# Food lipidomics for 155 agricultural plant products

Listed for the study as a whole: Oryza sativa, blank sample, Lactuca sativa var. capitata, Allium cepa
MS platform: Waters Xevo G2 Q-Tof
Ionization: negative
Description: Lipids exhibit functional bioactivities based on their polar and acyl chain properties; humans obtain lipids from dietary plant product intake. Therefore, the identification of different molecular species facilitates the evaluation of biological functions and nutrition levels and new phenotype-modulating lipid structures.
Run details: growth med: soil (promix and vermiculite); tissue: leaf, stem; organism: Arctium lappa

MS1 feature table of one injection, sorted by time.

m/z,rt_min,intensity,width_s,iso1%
137.038,7.63,1.6e2,2,-
673.478,7.63,3.2e2,2,-
561.514,7.63,2.0e2,3,-
694.448,7.64,4.0e2,4,-
106.040,7.64,2.1e2,2,-
771.685,7.65,2.8e2,3,-
545.486,7.65,6.0e2,3,-
197.810,7.65,3.8e2,8,-
793.443,7.65,3.0e2,3,-
771.431,7.65,1.8e2,2,-
127.052,7.65,1.6e2,3,-
124.054,7.66,2.3e2,2,-
148.057,7.66,2.1e2,2,-
747.594,7.66,2.7e2,1,-
546.500,7.66,3.7e2,2,40
134.035,7.66,2.1e2,2,-
1444.947,7.66,1.9e2,1,-
318.719,7.66,1.7e2,2,-
698.477,7.67,2.9e2,5,-
139.007,7.67,2.3e2,1,-
951.502,7.67,2.0e2,2,-
138.024,7.67,1.6e2,3,-
142.886,7.67,2.0e2,2,-
158.976,7.68,3.1e2,1,-
136.051,7.68,2.4e2,4,-
546.494,7.68,2.6e2,2,-
197.807,7.69,3.5e2,2,-
106.042,7.69,2.3e2,3,-
199.804,7.69,2.1e2,3,-
672.463,7.69,5.6e2,4,-
938.533,7.71,4.0e2,2,-
1451.995,7.71,2.4e2,2,-
757.449,7.71,3.8e2,2,-
1449.968,7.71,3.3e2,2,-
769.433,7.71,2.6e2,2,-
124.048,7.71,1.7e2,2,-
123.057,7.71,1.7e2,2,-
1447.960,7.72,2.8e2,3,-
195.812,7.73,5.2e2,2,-
158.975,7.73,3.0e2,2,-
791.416,7.73,2.2e2,2,-
144.886,7.73,1.6e2,2,-
100.937,7.73,2.3e2,3,-
125.032,7.74,1.9e2,2,-
139.004,7.75,1.7e2,2,-
195.809,7.76,1.7e2,3,-
937.549,7.76,3.2e2,2,-
546.504,7.77,1.9e2,3,-
158.976,7.77,1.7e2,3,-
219.847,7.77,2.2e2,6,-
669.453,7.77,5.6e2,3,-
320.714,7.77,4.5e2,3,-
100.933,7.77,2.9e2,1,-
691.446,7.77,1.9e2,2,-
696.479,7.78,5.3e2,2,-
485.294,7.78,1.7e2,3,-
758.482,7.79,1.8e2,3,-
673.476,7.79,1.7e2,4,-
938.532,7.79,3.1e2,2,-
142.881,7.79,2.4e2,10,-
953.518,7.79,1.6e2,2,-
561.562,7.80,5.1e2,4,-
137.010,7.80,1.9e2,2,-
546.489,7.80,2.1e2,2,-
187.938,7.80,1.8e2,2,-
696.470,7.80,5.9e2,2,48
106.039,7.80,2.7e2,2,-
197.808,7.81,4.0e2,2,-
120.058,7.81,1.8e2,2,-
144.883,7.81,3.4e2,2,-
320.721,7.81,2.2e2,2,-
322.716,7.81,1.8e2,4,-
1445.951,7.81,1.7e2,3,-
669.462,7.82,3.8e2,4,-
535.546,7.82,3.6e2,2,-
100.927,7.82,3.3e2,1,-
937.535,7.82,4.1e2,2,-
195.811,7.82,3.5e2,4,-
226.895,7.82,2.6e2,3,-
146.966,7.82,2.0e2,3,-
734.478,7.83,1.9e2,2,-
322.712,7.84,3.1e2,4,-
123.056,7.84,1.6e2,2,-
747.608,7.85,5.0e2,3,-
1447.966,7.85,2.2e2,4,-
109.039,7.85,5.8e2,2,-
758.463,7.85,1.6e2,4,-
144.880,7.86,2.3e2,3,-
134.039,7.86,1.7e2,4,-
670.450,7.87,1.6e2,2,-
769.445,7.87,1.6e2,3,-
1003.839,7.87,2.7e2,2,-
937.518,7.88,3.0e2,1,-
160.846,7.88,2.2e2,3,-
545.497,7.88,5.8e2,4,-
148.054,7.88,2.3e2,2,-
756.446,7.89,2.8e2,2,-
939.533,7.90,3.3e2,1,-
937.535,7.90,3.0e2,3,-
127.052,7.90,2.7e2,2,-
952.513,7.90,2.5e2,6,-
791.415,7.90,2.5e2,4,-
158.976,7.90,2.3e2,7,-
670.464,7.90,2.0e2,3,-
195.815,7.90,1.9e2,3,-
219.840,7.91,2.5e2,2,-
691.434,7.91,3.3e2,3,-
142.880,7.91,2.1e2,3,-
485.282,7.92,2.7e2,3,-
697.476,7.93,4.3e2,2,32
1018.832,7.93,3.0e2,1,-
199.809,7.93,2.5e2,3,-
123.054,7.93,1.8e2,2,-
769.442,7.93,2.0e2,3,-
694.449,7.94,2.9e2,5,-
142.885,7.94,2.4e2,3,-
699.486,7.95,2.9e2,3,-
100.928,7.95,2.4e2,2,-
758.452,7.95,2.0e2,1,-
938.550,7.96,3.1e2,2,-
971.797,7.96,5.2e2,4,66
963.742,7.96,3.7e2,1,-
127.045,7.96,1.9e2,2,-
100.934,7.97,3.0e2,6,-
197.805,7.97,4.8e2,6,-
669.453,7.98,5.7e2,4,-
142.882,7.98,3.1e2,2,-
1446.941,7.98,2.0e2,3,-
1018.828,7.98,2.4e2,1,-
973.809,7.98,1.9e2,2,-
130.036,7.98,1.7e2,2,-
106.043,7.99,2.9e2,3,-
753.432,7.99,1.6e2,3,-
109.040,7.99,6.8e2,7,-
793.429,7.99,3.8e2,2,-
696.473,8.00,5.6e2,7,-
988.780,8.00,2.7e2,3,-
286.755,8.00,2.0e2,2,-
322.720,8.01,2.9e2,3,-
545.494,8.01,2.5e2,3,-
815.420,8.01,2.5e2,2,-
182.837,8.01,2.5e2,3,-
146.965,8.01,1.6e2,4,-
123.055,8.01,2.2e2,1,-
699.489,8.01,2.1e2,2,-
769.437,8.01,2.0e2,3,-
694.456,8.01,4.2e2,1,-
1447.946,8.01,2.7e2,2,68
937.543,8.01,1.9e2,2,-
868.615,8.01,1.8e2,3,-
763.454,8.01,1.7e2,4,-
158.976,8.02,3.6e2,2,-
697.485,8.02,3.6e2,2,-
691.439,8.02,2.0e2,3,-
139.008,8.02,1.6e2,4,-
197.808,8.03,5.5e2,3,-
672.473,8.03,6.8e2,6,-
749.622,8.03,2.0e2,2,-
144.880,8.03,3.9e2,4,-
124.053,8.03,1.6e2,3,-
755.422,8.04,2.9e2,2,-
670.457,8.04,1.9e2,2,-
546.497,8.04,1.8e2,6,-
792.442,8.04,1.6e2,1,-
697.473,8.05,4.5e2,2,-
951.526,8.05,2.6e2,2,-
322.712,8.05,1.8e2,2,-
195.814,8.05,2.5e2,4,-
756.448,8.05,2.1e2,3,-
938.535,8.06,3.9e2,1,-
793.445,8.06,1.8e2,2,-
669.454,8.07,5.5e2,2,-
748.617,8.07,3.0e2,2,-
815.423,8.07,1.9e2,3,-
221.846,8.07,1.7e2,2,-
320.715,8.08,2.6e2,4,-
673.474,8.08,2.0e2,6,-
130.037,8.08,1.5e2,2,-
697.488,8.08,6.6e2,3,-
699.504,8.08,1.7e2,2,-
694.452,8.08,5.7e2,3,-
158.976,8.08,3.0e2,2,-
124.050,8.08,2.3e2,3,-
110.040,8.08,1.8e2,2,-
692.451,8.09,1.8e2,2,-
1446.968,8.09,1.6e2,1,-
148.052,8.10,1.8e2,2,-
181.936,8.10,1.8e2,3,-
698.496,8.10,1.6e2,4,-
769.439,8.11,3.8e2,2,-
106.042,8.11,2.4e2,2,-
123.058,8.11,2.0e2,2,-
938.536,8.11,3.5e2,2,-
109.042,8.12,6.7e2,5,-
320.721,8.12,5.2e2,1,-
142.884,8.12,1.8e2,3,-
322.721,8.12,2.6e2,2,-
545.491,8.13,4.6e2,2,-
195.815,8.13,3.5e2,2,-
100.934,8.13,3.1e2,4,-
937.532,8.13,3.9e2,4,-
669.454,8.13,3.7e2,6,-
734.469,8.14,2.3e2,4,-
793.432,8.14,2.0e2,4,-
1003.847,8.15,4.2e2,2,-
144.881,8.15,3.0e2,3,-
322.713,8.15,2.3e2,2,-
158.976,8.15,2.0e2,3,-
109.039,8.15,6.2e2,2,-
669.439,8.15,4.2e2,2,-
158.971,8.15,2.1e2,3,-
791.406,8.16,2.3e2,3,-
142.882,8.16,2.2e2,2,-
322.718,8.16,2.4e2,3,-
199.804,8.17,2.9e2,2,-
691.432,8.17,2.0e2,2,-
123.055,8.17,1.8e2,2,-
1003.838,8.17,4.8e2,3,-
195.810,8.17,2.5e2,1,-
545.489,8.18,2.4e2,3,-
1049.864,8.18,2.3e2,2,-
951.509,8.18,2.0e2,3,-
148.048,8.19,2.0e2,2,-
546.495,8.20,3.9e2,1,-
142.881,8.20,3.4e2,1,-
694.458,8.20,3.2e2,3,-
670.453,8.20,1.8e2,5,-
697.487,8.20,4.2e2,3,-
181.935,8.20,2.1e2,2,-
144.880,8.21,3.7e2,1,-
134.038,8.21,2.9e2,1,-
769.428,8.21,2.2e2,3,-
221.841,8.21,1.6e2,3,-
669.450,8.22,4.4e2,2,-
589.595,8.22,2.6e2,3,-
123.057,8.22,3.2e2,3,-
673.475,8.22,2.4e2,4,-
756.425,8.22,3.3e2,2,-
127.047,8.23,2.4e2,2,-
112.997,8.23,1.7e2,2,-
197.808,8.24,6.6e2,4,-
158.974,8.24,2.5e2,2,-
697.474,8.25,3.5e2,5,-
545.491,8.25,3.0e2,2,-
758.463,8.25,2.3e2,4,-
130.041,8.25,1.6e2,2,-
693.442,8.26,6.8e2,2,-
669.449,8.26,3.8e2,3,-
698.492,8.26,2.4e2,3,-
589.593,8.27,2.3e2,2,-
320.719,8.27,3.5e2,2,-
590.588,8.27,1.6e2,3,-
195.813,8.27,4.2e2,4,-
124.049,8.28,1.8e2,1,-
546.491,8.28,2.8e2,2,-
769.426,8.28,2.0e2,3,-
160.842,8.28,1.5e2,4,-
162.838,8.29,1.5e2,3,-
545.498,8.29,2.7e2,2,-
127.046,8.29,1.7e2,3,-
162.890,8.30,2.0e2,2,-
134.033,8.30,1.9e2,1,-
673.458,8.30,1.8e2,1,-
1445.956,8.30,1.7e2,1,-
219.846,8.31,2.6e2,3,-
793.426,8.32,2.7e2,1,-
100.933,8.32,4.0e2,4,-
158.979,8.32,2.9e2,2,-
106.038,8.32,2.8e2,1,-
729.423,8.32,2.0e2,1,-
137.035,8.32,1.7e2,1,-
669.447,8.32,5.0e2,1,42
792.416,8.32,1.8e2,2,-
698.480,8.33,1.9e2,3,-
182.833,8.33,2.6e2,1,-
320.718,8.34,4.0e2,2,-
195.809,8.34,3.2e2,1,-
939.543,8.34,2.0e2,2,-
187.938,8.34,1.5e2,3,-
697.480,8.35,3.5e2,6,-
756.454,8.35,1.9e2,2,-
791.414,8.35,3.2e2,2,-
144.885,8.35,3.0e2,1,-
802.549,8.35,1.9e2,2,-
199.804,8.36,1.6e2,5,-
158.975,8.36,3.0e2,12,-
696.474,8.37,6.1e2,7,-
139.005,8.37,3.6e2,2,-
142.881,8.37,3.5e2,2,-
691.440,8.37,2.0e2,2,-
110.027,8.37,1.7e2,1,-
696.463,8.38,5.4e2,3,-
144.881,8.38,3.3e2,3,-
136.051,8.38,1.7e2,2,-
952.535,8.38,1.6e2,2,-
137.009,8.39,1.7e2,5,-
938.540,8.39,3.8e2,4,-
219.841,8.39,2.0e2,3,-
123.055,8.39,1.8e2,4,-
758.453,8.40,2.6e2,2,-
110.042,8.40,1.9e2,1,-
672.469,8.40,6.2e2,7,-
697.494,8.40,4.7e2,2,-
791.418,8.41,2.4e2,2,-
106.040,8.41,2.4e2,4,-
870.624,8.41,1.8e2,3,-
739.458,8.41,1.8e2,2,-
138.020,8.43,1.9e2,1,-
697.477,8.43,3.6e2,2,53
791.410,8.43,2.3e2,2,-
485.283,8.43,1.9e2,1,-
769.417,8.43,1.6e2,2,-
673.471,8.44,3.4e2,3,-
669.441,8.44,4.2e2,3,-
182.838,8.44,1.7e2,4,-
430.630,8.44,1.5e2,4,-
195.809,8.46,1.7e2,1,-
100.935,8.46,4.0e2,3,-
545.498,8.46,3.9e2,6,-
1448.980,8.46,4.0e2,2,-
197.808,8.46,3.3e2,2,-
792.410,8.46,1.7e2,1,-
130.040,8.47,2.7e2,1,-
670.445,8.47,2.4e2,2,-
938.510,8.47,2.1e2,2,-
158.979,8.48,4.6e2,2,-
142.883,8.48,3.4e2,2,-
322.710,8.48,2.0e2,2,-
197.805,8.49,3.4e2,3,-
110.036,8.49,2.0e2,2,-
137.006,8.50,2.5e2,2,-
951.503,8.50,1.8e2,4,-
937.529,8.50,3.0e2,3,-
673.471,8.50,3.0e2,3,-
938.532,8.51,3.3e2,2,-
734.449,8.51,2.3e2,1,-
697.470,8.51,3.7e2,2,-
793.433,8.51,2.5e2,2,-
137.035,8.51,1.8e2,3,-
195.809,8.52,1.9e2,2,-
734.457,8.53,3.3e2,1,-
197.808,8.54,3.2e2,2,-
672.468,8.54,5.0e2,6,-
694.460,8.54,4.8e2,1,-
674.469,8.54,3.9e2,2,-
758.465,8.54,2.2e2,2,-
485.280,8.54,2.0e2,3,-
769.435,8.55,2.0e2,2,-
195.810,8.56,2.5e2,2,-
691.435,8.56,2.4e2,3,-
816.685,8.56,3.3e2,2,-
100.931,8.56,3.3e2,5,-
756.446,8.56,2.8e2,3,-
148.052,8.56,2.7e2,2,-
120.060,8.57,1.8e2,2,-
670.454,8.58,2.2e2,2,-
142.884,8.58,2.9e2,3,-
146.964,8.58,2.2e2,4,-
158.976,8.58,2.0e2,2,-
692.443,8.59,1.5e2,2,-
938.520,8.59,2.0e2,2,-
791.422,8.59,1.9e2,4,-
197.806,8.60,4.7e2,3,-
320.716,8.60,2.8e2,2,-
144.881,8.61,4.0e2,3,-
142.878,8.61,3.2e2,2,-
545.496,8.61,2.7e2,3,44
669.450,8.61,6.2e2,6,-
158.977,8.62,2.7e2,2,-
691.437,8.62,2.2e2,2,-
195.816,8.63,1.6e2,3,-
694.458,8.63,4.6e2,4,-
137.009,8.63,1.8e2,3,-
938.518,8.64,2.2e2,2,-
167.882,8.64,1.7e2,1,-
158.973,8.64,3.3e2,1,-
219.843,8.64,2.3e2,2,-
182.840,8.65,2.4e2,2,-
643.645,8.65,3.3e2,2,-
545.486,8.66,3.6e2,3,-
148.054,8.66,3.0e2,2,-
100.930,8.66,3.1e2,2,-
255.822,8.66,2.1e2,2,-
673.487,8.67,1.8e2,2,-
758.462,8.67,1.8e2,2,-
199.808,8.67,1.5e2,5,-
791.420,8.68,2.5e2,2,-
769.429,8.68,1.9e2,1,-
124.051,8.69,3.6e2,1,-
691.437,8.69,2.4e2,2,-
127.052,8.69,1.6e2,3,-
545.501,8.69,5.0e2,1,-
148.051,8.69,2.4e2,3,-
670.440,8.70,4.1e2,2,-
219.844,8.70,2.7e2,1,-
793.433,8.70,2.4e2,2,-
697.475,8.70,6.0e2,5,33
1048.834,8.71,1.5e2,3,-
951.508,8.71,4.2e2,3,-
197.809,8.71,2.1e2,2,-
